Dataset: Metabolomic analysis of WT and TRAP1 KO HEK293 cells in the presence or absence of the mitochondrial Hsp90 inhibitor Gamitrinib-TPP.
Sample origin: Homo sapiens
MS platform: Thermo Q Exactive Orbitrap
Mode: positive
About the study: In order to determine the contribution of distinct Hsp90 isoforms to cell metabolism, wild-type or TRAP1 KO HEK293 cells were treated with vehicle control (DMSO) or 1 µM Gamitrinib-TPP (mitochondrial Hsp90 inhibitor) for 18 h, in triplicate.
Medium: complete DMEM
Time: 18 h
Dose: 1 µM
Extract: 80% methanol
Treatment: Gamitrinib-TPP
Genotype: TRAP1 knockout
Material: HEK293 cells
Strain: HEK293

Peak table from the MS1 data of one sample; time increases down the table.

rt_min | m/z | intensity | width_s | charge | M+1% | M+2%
11.11 | 724.083 | 2.0e4 | 7 | - | - | -
11.11 | 261.121 | 2.0e4 | 21 | - | - | -
11.11 | 790.072 | 2.0e4 | 5 | - | - | -
11.11 | 342.073 | 1.8e4 | 8 | - | - | -
11.11 | 341.101 | 1.8e4 | 7 | - | - | -
11.11 | 82.776 | 1.8e4 | 7 | - | - | -
11.11 | 150.128 | 1.5e4 | 6 | - | - | -
11.13 | 266.123 | 1.1e5 | 15 | - | - | -
11.13 | 363.187 | 4.5e4 | 9 | - | - | -
11.13 | 126.128 | 3.8e4 | 32 | - | - | -
11.13 | 186.112 | 2.8e4 | 18 | - | - | -
11.13 | 479.246 | 2.7e4 | 16 | - | - | -
11.13 | 208.075 | 2.5e4 | 26 | - | - | -
11.13 | 164.107 | 2.5e4 | 13 | - | - | -
11.13 | 387.106 | 2.4e4 | 8 | - | - | -
11.13 | 204.134 | 2.1e4 | 15 | - | - | -
11.13 | 159.169 | 2.0e4 | 15 | - | - | -
11.13 | 320.091 | 1.8e4 | 8 | - | - | -
11.13 | 178.071 | 1.8e4 | 13 | - | - | -
11.13 | 216.160 | 1.8e4 | 10 | - | - | -
11.15 | 480.118 | 4.2e4 | 9 | - | - | -
11.15 | 260.027 | 3.7e4 | 14 | - | - | -
11.15 | 318.065 | 2.8e4 | 16 | - | - | -
11.15 | 213.113 | 1.8e4 | 19 | - | - | -
11.15 | 193.143 | 1.7e4 | 21 | - | - | -
11.17 | 207.972 | 9.3e4 | 14 | - | - | -
11.17 | 345.127 | 7.3e4 | 15 | - | - | -
11.17 | 323.145 | 6.1e4 | 14 | - | - | -
11.17 | 209.969 | 3.4e4 | 13 | - | - | -
11.17 | 320.218 | 3.0e4 | 19 | - | - | -
11.17 | 158.118 | 2.5e4 | 33 | - | - | -
11.17 | 265.931 | 2.4e4 | 9 | - | - | -
11.17 | 290.065 | 2.2e4 | 9 | - | - | -
11.17 | 210.087 | 1.8e4 | 10 | - | - | -
11.17 | 182.081 | 1.8e4 | 25 | - | - | -
11.19 | 249.096 | 7.6e4 | 14 | - | - | -
11.19 | 106.054 | 2.8e4 | 9 | - | - | -
11.19 | 106.053 | 2.6e4 | 10 | - | - | -
11.19 | 361.101 | 2.5e4 | 13 | - | - | -
11.19 | 172.097 | 2.4e4 | 20 | - | - | -
11.19 | 239.149 | 1.9e4 | 25 | - | - | -
11.19 | 283.042 | 1.5e4 | 9 | - | - | -
11.21 | 277.038 | 9.9e4 | 11 | - | - | -
11.21 | 238.045 | 7.7e4 | 14 | - | - | -
11.21 | 164.136 | 2.3e4 | 25 | - | - | -
11.21 | 267.024 | 2.1e4 | 13 | - | - | -
11.21 | 351.213 | 2.0e4 | 13 | - | - | -
11.21 | 200.041 | 1.7e4 | 8 | - | - | -
11.21 | 109.076 | 1.7e4 | 14 | - | - | -
11.21 | 76.076 | 1.5e4 | 6 | - | - | -
11.23 | 294.062 | 1.6e5 | 13 | - | - | -
11.23 | 165.988 | 7.2e4 | 11 | - | - | -
11.23 | 331.964 | 6.2e4 | 11 | - | - | -
11.23 | 184.027 | 4.3e4 | 14 | - | - | -
11.23 | 316.043 | 3.8e4 | 11 | - | - | -
11.23 | 246.156 | 3.7e4 | 25 | - | - | -
11.23 | 223.946 | 3.4e4 | 10 | - | - | -
11.23 | 334.996 | 3.4e4 | 9 | - | - | -
11.23 | 381.079 | 3.3e4 | 16 | - | - | -
11.23 | 271.021 | 2.2e4 | 9 | - | - | -
11.23 | 473.120 | 2.2e4 | 8 | - | - | -
11.23 | 154.123 | 1.8e4 | 16 | - | - | -
11.23 | 153.066 | 1.7e4 | 16 | - | - | -
11.23 | 141.091 | 1.7e4 | 19 | - | - | -
11.25 | 214.059 | 1.4e5 | 10 | - | - | -
11.25 | 88.039 | 1.2e5 | 18 | - | - | -
11.25 | 282.056 | 1.1e5 | 10 | - | - | -
11.25 | 310.057 | 9.5e4 | 10 | - | - | -
11.25 | 332.039 | 3.7e4 | 9 | - | - | -
11.25 | 220.067 | 3.1e4 | 9 | - | - | -
11.25 | 241.029 | 3.1e4 | 10 | - | - | -
11.25 | 245.043 | 2.1e4 | 15 | - | - | -
11.25 | 100.051 | 2.0e4 | 16 | - | - | -
11.25 | 159.065 | 1.5e4 | 18 | - | - | -
11.27 | 276.048 | 1.9e5 | 11 | 1 | 12 | -
11.27 | 688.114 | 1.6e5 | 11 | 1 | 26 | -
11.27 | 127.073 | 9.0e4 | 37 | - | - | -
11.27 | 139.027 | 6.2e4 | 20 | - | - | -
11.27 | 113.071 | 5.9e4 | 21 | - | - | -
11.27 | 710.096 | 5.0e4 | 10 | - | - | -
11.27 | 241.227 | 4.5e4 | 39 | - | - | -
11.27 | 133.105 | 3.2e4 | 28 | - | - | -
11.27 | 312.067 | 3.2e4 | 8 | - | - | -
11.27 | 126.077 | 3.1e4 | 34 | - | - | -
11.27 | 150.112 | 2.3e4 | 32 | - | - | -
11.27 | 174.112 | 2.2e4 | 30 | - | - | -
11.27 | 122.081 | 1.8e4 | 19 | - | - | -
11.27 | 122.072 | 1.7e4 | 18 | - | - | -
11.27 | 393.117 | 1.7e4 | 8 | - | - | -
11.27 | 118.050 | 1.6e4 | 11 | - | - | -
11.27 | 172.152 | 1.5e4 | 12 | - | - | -
11.27 | 298.030 | 1.5e4 | 5 | - | - | -
11.29 | 99.055 | 8.4e4 | 445 | - | - | -
11.29 | 280.139 | 7.3e4 | 15 | - | - | -
11.29 | 393.297 | 5.0e4 | 33 | - | - | -
11.29 | 330.129 | 3.3e4 | 11 | - | - | -
11.29 | 75.055 | 2.7e4 | 31 | - | - | -
11.29 | 305.101 | 2.2e4 | 10 | - | - | -
11.29 | 141.102 | 2.2e4 | 14 | - | - | -
11.29 | 157.097 | 2.1e4 | 14 | - | - | -
11.29 | 146.019 | 1.9e4 | 25 | - | - | -
11.29 | 164.128 | 1.8e4 | 13 | - | - | -
11.29 | 74.013 | 1.8e4 | 6 | - | - | -
11.29 | 186.185 | 1.7e4 | 16 | - | - | -
11.29 | 102.066 | 1.7e4 | 9 | - | - | -
11.29 | 173.165 | 1.7e4 | 9 | - | - | -
11.32 | 374.037 | 2.0e5 | 9 | 1 | 10 | -
11.32 | 270.064 | 1.9e5 | 12 | 1 | 10 | -
11.32 | 146.980 | 6.9e4 | 20 | - | - | -
11.32 | 164.092 | 5.2e4 | 14 | - | - | -
11.32 | 204.087 | 4.7e4 | 11 | - | - | -
11.32 | 177.100 | 4.4e4 | 10 | - | - | -
11.32 | 390.011 | 4.3e4 | 5 | - | - | -
11.32 | 128.954 | 4.1e4 | 9 | - | - | -
11.32 | 264.013 | 3.1e4 | 6 | - | - | -
11.32 | 242.284 | 2.8e4 | 22 | - | - | -
11.32 | 225.134 | 2.1e4 | 16 | - | - | -
11.32 | 136.022 | 1.7e4 | 10 | - | - | -
11.34 | 251.069 | 1.8e5 | 12 | - | - | -
11.34 | 234.097 | 1.6e5 | 13 | - | - | -
11.34 | 681.121 | 9.9e4 | 9 | - | - | -
11.34 | 333.070 | 7.0e4 | 10 | - | - | -
11.34 | 368.029 | 6.7e4 | 15 | - | - | -
11.34 | 202.071 | 5.5e4 | 13 | - | - | -
11.34 | 361.171 | 4.7e4 | 9 | - | - | -
11.34 | 200.103 | 4.0e4 | 7 | - | - | -
11.34 | 115.087 | 3.7e4 | 21 | - | - | -
11.34 | 419.188 | 3.4e4 | 7 | - | - | -
11.34 | 408.050 | 3.1e4 | 9 | - | - | -
11.34 | 178.123 | 2.5e4 | 26 | - | - | -
11.34 | 133.097 | 2.3e4 | 11 | - | - | -
11.34 | 359.193 | 2.1e4 | 9 | - | - | -
11.34 | 617.140 | 1.9e4 | 7 | - | - | -
11.34 | 125.082 | 1.7e4 | 17 | - | - | -
11.36 | 348.070 | 2.1e5 | 15 | - | - | -
11.36 | 345.084 | 1.1e5 | 10 | - | - | -
11.36 | 321.122 | 7.0e4 | 13 | - | - | -
11.36 | 199.180 | 6.4e4 | 15 | - | - | -
11.36 | 166.051 | 3.7e4 | 24 | - | - | -
11.36 | 141.066 | 3.5e4 | 26 | - | - | -
11.36 | 151.087 | 3.1e4 | 27 | - | - | -
11.36 | 373.322 | 2.7e4 | 25 | - | - | -
11.36 | 325.113 | 2.7e4 | 7 | - | - | -
11.36 | 201.037 | 2.6e4 | 11 | - | - | -
11.36 | 231.124 | 2.5e4 | 20 | - | - | -
11.36 | 477.142 | 2.5e4 | 7 | - | - | -
11.36 | 228.232 | 2.4e4 | 24 | - | - | -
11.36 | 675.109 | 2.3e4 | 5 | - | - | -
11.36 | 105.822 | 2.3e4 | 5 | - | - | -
11.36 | 329.193 | 2.1e4 | 11 | - | - | -
11.38 | 155.118 | 6.6e4 | 31 | - | - | -
11.38 | 136.112 | 4.9e4 | 40 | - | - | -
11.38 | 541.161 | 4.7e4 | 5 | - | - | -
11.38 | 169.133 | 4.1e4 | 34 | - | - | -
11.38 | 199.039 | 3.8e4 | 32 | - | - | -
11.38 | 966.221 | 3.6e4 | 16 | - | - | -
11.38 | 124.076 | 2.9e4 | 31 | - | - | -
11.38 | 178.107 | 2.8e4 | 12 | - | - | -
11.38 | 259.190 | 2.7e4 | 16 | - | - | -
11.40 | 323.101 | 1.9e5 | 14 | - | - | -
11.40 | 386.068 | 9.5e4 | 14 | - | - | -
11.40 | 308.062 | 8.0e4 | 10 | - | - | -
11.40 | 245.059 | 7.2e4 | 11 | - | - | -
11.40 | 557.103 | 4.7e4 | 10 | - | - | -
11.40 | 322.070 | 4.2e4 | 12 | - | - | -
11.40 | 347.156 | 3.1e4 | 6 | - | - | -
11.42 | 340.081 | 8.8e4 | 14 | - | - | -
11.42 | 177.033 | 8.6e4 | 16 | - | - | -
11.42 | 653.127 | 5.1e4 | 7 | - | - | -
11.42 | 194.033 | 3.8e4 | 16 | - | - | -
11.42 | 198.168 | 3.6e4 | 7 | - | - | -
11.42 | 170.118 | 3.6e4 | 31 | - | - | -
11.42 | 618.174 | 3.5e4 | 10 | - | - | -
11.42 | 536.165 | 3.2e4 | 33 | - | - | -
11.44 | 519.179 | 1.9e5 | 16 | 1 | 17 | -
11.44 | 360.150 | 1.1e5 | 16 | - | - | -
11.44 | 798.240 | 1.1e5 | 11 | - | - | -
11.44 | 639.154 | 9.1e4 | 17 | - | - | -
11.44 | 573.105 | 8.0e4 | 12 | - | - | -
11.44 | 353.124 | 7.7e4 | 8 | - | - | -
11.44 | 76.020 | 6.1e4 | 17 | - | - | -
11.44 | 218.113 | 4.4e4 | 24 | - | - | -
11.44 | 944.239 | 4.2e4 | 8 | - | - | -
11.44 | 228.037 | 4.1e4 | 12 | - | - | -
11.44 | 174.087 | 3.5e4 | 15 | - | - | -
11.46 | 76.021 | 1.5e5 | 16 | - | - | -
11.46 | 247.166 | 1.3e5 | 267 | - | - | -
11.46 | 131.118 | 7.8e4 | 41 | - | - | -
11.46 | 433.203 | 2.4e4 | 6 | - | - | -
11.46 | 241.129 | 2.3e4 | 8 | - | - | -
11.48 | 77.021 | 1.5e5 | 16 | - | - | -
11.48 | 395.161 | 1.5e5 | 17 | - | - | -
11.48 | 696.204 | 7.4e4 | 11 | - | - | -
11.48 | 184.045 | 7.2e4 | 10 | - | - | -
11.48 | 343.124 | 7.1e4 | 14 | - | - | -
11.48 | 184.092 | 6.9e4 | 14 | - | - | -
11.48 | 183.062 | 5.8e4 | 15 | - | - | -
11.48 | 130.123 | 4.7e4 | 6 | - | - | -
11.48 | 200.023 | 2.5e4 | 28 | - | - | -
11.48 | 173.092 | 2.0e4 | 15 | - | - | -
